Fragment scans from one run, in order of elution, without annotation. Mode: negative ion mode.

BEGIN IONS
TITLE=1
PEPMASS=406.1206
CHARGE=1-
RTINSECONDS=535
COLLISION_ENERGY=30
61.9870 999
END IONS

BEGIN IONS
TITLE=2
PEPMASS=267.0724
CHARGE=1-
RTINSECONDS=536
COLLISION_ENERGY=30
59.0126 135
71.0126 193
75.0075 98
85.0283 179
87.0075 86
89.0232 61
95.0127 52
99.0077 61
103.0024 25
113.0233 429
175.0242 25
207.0504 26
249.0618 50
267.0725 999
END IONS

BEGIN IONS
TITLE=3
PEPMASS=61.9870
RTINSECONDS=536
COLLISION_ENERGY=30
61.9870 999
END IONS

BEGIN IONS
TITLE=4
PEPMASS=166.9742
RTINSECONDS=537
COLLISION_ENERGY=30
75.0076 22
77.0117 19
78.9578 999
END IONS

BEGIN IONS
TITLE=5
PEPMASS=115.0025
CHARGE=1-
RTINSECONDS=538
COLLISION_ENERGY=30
62.2144 27
64.4051 27
68.2455 27
71.0126 999
115.0026 53
END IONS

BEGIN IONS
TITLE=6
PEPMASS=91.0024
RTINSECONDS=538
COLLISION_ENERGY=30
90.2645 999
END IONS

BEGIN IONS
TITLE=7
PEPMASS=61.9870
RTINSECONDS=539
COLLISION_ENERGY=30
61.9870 999
END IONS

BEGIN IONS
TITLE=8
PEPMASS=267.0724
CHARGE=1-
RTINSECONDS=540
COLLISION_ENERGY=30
59.0125 154
71.0126 187
75.0075 100
85.0283 191
87.0076 116
89.0231 56
95.0127 22
99.0076 47
113.0234 427
117.0182 19
129.0183 35
179.0380 17
249.0624 48
267.0727 999
END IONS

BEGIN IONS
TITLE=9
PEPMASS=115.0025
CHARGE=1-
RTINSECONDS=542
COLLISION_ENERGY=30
66.0672 38
71.0125 999
100.4155 45
115.0025 62
END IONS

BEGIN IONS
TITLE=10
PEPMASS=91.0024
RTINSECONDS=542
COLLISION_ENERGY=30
62.1402 999
END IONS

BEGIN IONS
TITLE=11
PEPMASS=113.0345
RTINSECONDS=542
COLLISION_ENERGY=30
68.9945 184
96.0080 999
108.6889 190
113.0349 267
END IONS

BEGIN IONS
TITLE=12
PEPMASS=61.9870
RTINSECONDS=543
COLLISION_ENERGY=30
61.9870 999
END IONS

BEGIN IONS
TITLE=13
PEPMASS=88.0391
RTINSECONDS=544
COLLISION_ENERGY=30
88.0391 999
END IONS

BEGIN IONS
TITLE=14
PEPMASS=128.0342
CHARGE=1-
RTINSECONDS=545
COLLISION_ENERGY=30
112.0183 22
128.0343 999
END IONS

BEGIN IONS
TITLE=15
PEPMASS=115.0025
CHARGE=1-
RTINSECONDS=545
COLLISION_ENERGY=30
71.0125 999
72.0159 16
107.1166 14
115.0027 101
END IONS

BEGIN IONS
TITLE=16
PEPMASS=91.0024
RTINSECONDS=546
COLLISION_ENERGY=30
52.9779 999
59.4412 938
END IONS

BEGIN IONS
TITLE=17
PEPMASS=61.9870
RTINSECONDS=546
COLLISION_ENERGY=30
61.9870 999
END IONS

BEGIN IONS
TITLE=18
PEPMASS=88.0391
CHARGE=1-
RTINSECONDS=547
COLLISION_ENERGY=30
50.1288 14
65.0313 15
88.0392 999
END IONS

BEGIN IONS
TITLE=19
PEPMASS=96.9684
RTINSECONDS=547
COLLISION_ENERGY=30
78.9577 999
96.9684 166
END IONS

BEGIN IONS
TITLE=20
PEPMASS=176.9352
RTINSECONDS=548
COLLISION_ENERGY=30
78.9578 999
158.9245 340
176.9352 355
END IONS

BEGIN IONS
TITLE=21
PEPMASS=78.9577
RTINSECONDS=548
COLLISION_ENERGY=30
78.9577 999
END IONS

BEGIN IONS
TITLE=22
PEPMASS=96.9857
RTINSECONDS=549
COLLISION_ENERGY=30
78.9578 999
END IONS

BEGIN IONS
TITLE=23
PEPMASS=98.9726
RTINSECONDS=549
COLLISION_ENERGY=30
78.9578 399
80.9620 999
98.9727 226
END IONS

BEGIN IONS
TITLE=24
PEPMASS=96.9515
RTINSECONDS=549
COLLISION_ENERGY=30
78.9578 999
END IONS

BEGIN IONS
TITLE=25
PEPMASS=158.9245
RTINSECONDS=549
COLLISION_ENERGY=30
78.9578 398
158.9245 999
END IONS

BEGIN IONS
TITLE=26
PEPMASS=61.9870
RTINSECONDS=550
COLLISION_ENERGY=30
61.9870 999
END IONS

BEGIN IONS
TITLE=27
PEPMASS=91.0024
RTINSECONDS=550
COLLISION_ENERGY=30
54.7215 991
80.4007 999
86.9516 901
END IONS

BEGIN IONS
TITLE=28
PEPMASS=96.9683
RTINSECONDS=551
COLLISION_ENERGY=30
78.9578 999
96.9684 165
END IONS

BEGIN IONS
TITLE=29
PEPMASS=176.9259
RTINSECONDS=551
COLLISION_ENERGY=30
78.9578 999
96.9684 12
158.9248 315
END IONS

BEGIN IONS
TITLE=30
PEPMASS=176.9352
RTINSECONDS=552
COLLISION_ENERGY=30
78.9578 999
96.9685 14
158.9248 297
176.9356 289
END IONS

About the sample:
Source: Arabidopsis thaliana
Instrument: Thermo Q Exactive HF hybrid Orbitrap
Preparation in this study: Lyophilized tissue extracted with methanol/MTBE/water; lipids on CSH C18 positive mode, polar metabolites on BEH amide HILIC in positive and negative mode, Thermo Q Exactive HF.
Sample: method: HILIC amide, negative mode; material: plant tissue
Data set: Arabidopsis Nit1 knockout metabolomics
Repository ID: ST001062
